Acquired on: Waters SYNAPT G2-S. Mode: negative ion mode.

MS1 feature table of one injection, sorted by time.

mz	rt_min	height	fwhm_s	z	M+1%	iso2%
167.070	8.57	2.4e4	6	-	-	-
409.186	8.57	1.9e4	11	1	25	-
333.170	8.57	1.8e4	7	-	-	-
330.164	8.57	1.8e4	5	-	-	-
200.128	8.57	9.4e3	5	-	-	-
379.233	8.57	6.6e3	6	-	-	-
165.055	8.57	5.6e3	5	-	-	-
424.174	8.57	5.2e3	21	-	-	-
319.155	8.57	4.7e3	12	-	-	-
323.023	8.57	4.0e3	9	-	-	-
317.175	8.59	3.2e4	5	-	-	-
435.203	8.59	2.0e4	5	-	-	-
211.043	8.59	1.9e4	5	-	-	-
483.260	8.59	1.3e4	10	1	29	-
428.202	8.59	1.1e4	27	-	-	-
409.095	8.59	1.0e4	10	-	-	-
265.075	8.59	9.3e3	7	-	-	-
437.090	8.59	7.7e3	8	-	-	-
459.171	8.59	7.6e3	7	-	-	-
495.187	8.59	7.4e3	6	-	-	-
469.244	8.59	7.0e3	9	-	-	-
390.195	8.59	5.0e3	11	-	-	-
658.319	8.59	4.9e3	4	-	-	-
245.048	8.59	4.9e3	12	-	-	-
310.039	8.59	3.9e3	8	-	-	-
273.149	8.59	3.7e3	4	-	-	-
360.186	8.59	3.5e3	4	-	-	-
1043.487	8.60	3.2e4	6	1	47	-
362.164	8.60	2.6e4	6	1	21	-
377.179	8.60	2.4e4	6	1	24	-
176.107	8.60	2.3e4	4	-	-	-
467.193	8.60	2.0e4	6	1	27	-
297.181	8.60	1.7e4	4	-	-	-
629.190	8.60	1.6e4	9	1	28	-
369.228	8.60	1.3e4	5	-	-	-
1187.529	8.60	1.1e4	5	1	56	-
284.150	8.60	1.0e4	6	-	-	-
1085.444	8.60	8.9e3	4	-	-	-
347.115	8.60	8.3e3	6	-	-	-
485.275	8.60	8.0e3	6	-	-	-
609.165	8.60	7.0e3	8	-	-	-
313.144	8.60	5.8e3	7	-	-	-
386.165	8.60	4.6e3	10	-	-	-
823.322	8.60	4.4e3	11	-	-	-
475.161	8.60	4.4e3	16	-	-	-
212.129	8.60	4.3e3	7	-	-	-
825.337	8.60	3.9e3	4	-	-	-
416.174	8.60	3.8e3	5	-	-	-
673.162	8.60	3.7e3	4	-	-	-
335.223	8.62	3.1e4	6	1	22	-
321.091	8.62	1.9e4	4	-	-	-
699.271	8.62	1.5e4	5	-	-	-
631.206	8.62	1.1e4	16	-	-	-
290.143	8.62	1.1e4	5	-	-	-
577.228	8.62	1.0e4	7	-	-	-
401.182	8.62	9.8e3	6	-	-	-
552.249	8.62	8.4e3	5	-	-	-
376.179	8.62	8.2e3	12	-	-	-
567.197	8.62	8.1e3	7	-	-	-
233.118	8.62	5.7e3	4	-	-	-
290.107	8.62	4.9e3	19	-	-	-
315.125	8.62	4.5e3	21	-	-	-
1057.461	8.62	4.0e3	7	-	-	-
641.318	8.62	3.4e3	5	-	-	-
423.076	8.64	2.5e4	7	1	22	-
573.238	8.64	1.6e4	4	-	-	-
643.298	8.64	1.6e4	5	-	-	-
623.273	8.64	1.5e4	5	-	-	-
255.117	8.64	1.4e4	4	-	-	-
365.196	8.64	1.4e4	20	1	24	-
317.139	8.64	7.2e3	6	-	-	-
153.073	8.64	6.7e3	4	-	-	-
392.210	8.64	5.7e3	10	-	-	-
181.053	8.64	5.6e3	13	-	-	-
546.239	8.64	5.2e3	6	-	-	-
295.155	8.64	4.8e3	4	-	-	-
191.034	8.64	3.7e3	9	-	-	-
463.234	8.66	1.5e4	6	-	-	-
239.165	8.66	1.3e4	4	-	-	-
326.105	8.66	1.3e4	5	-	-	-
197.063	8.66	1.2e4	4	-	-	-
461.217	8.66	6.6e3	10	-	-	-
485.239	8.66	6.6e3	24	-	-	-
347.150	8.66	6.0e3	4	-	-	-
357.118	8.66	5.9e3	5	-	-	-
531.237	8.66	5.4e3	20	-	-	-
348.088	8.66	5.1e3	4	-	-	-
455.228	8.66	5.1e3	17	-	-	-
402.197	8.66	5.1e3	12	-	-	-
471.260	8.66	4.6e3	15	-	-	-
483.187	8.66	4.4e3	5	-	-	-
270.991	8.66	3.6e3	11	-	-	-
556.187	8.66	3.6e3	4	-	-	-
507.154	8.66	3.5e3	10	-	-	-
499.255	8.67	2.6e4	5	1	25	-
477.177	8.67	2.5e4	9	1	28	-
453.214	8.67	1.9e4	5	-	-	-
835.376	8.67	1.7e4	3	-	-	-
839.407	8.67	1.6e4	4	-	-	-
837.391	8.67	1.6e4	3	-	-	-
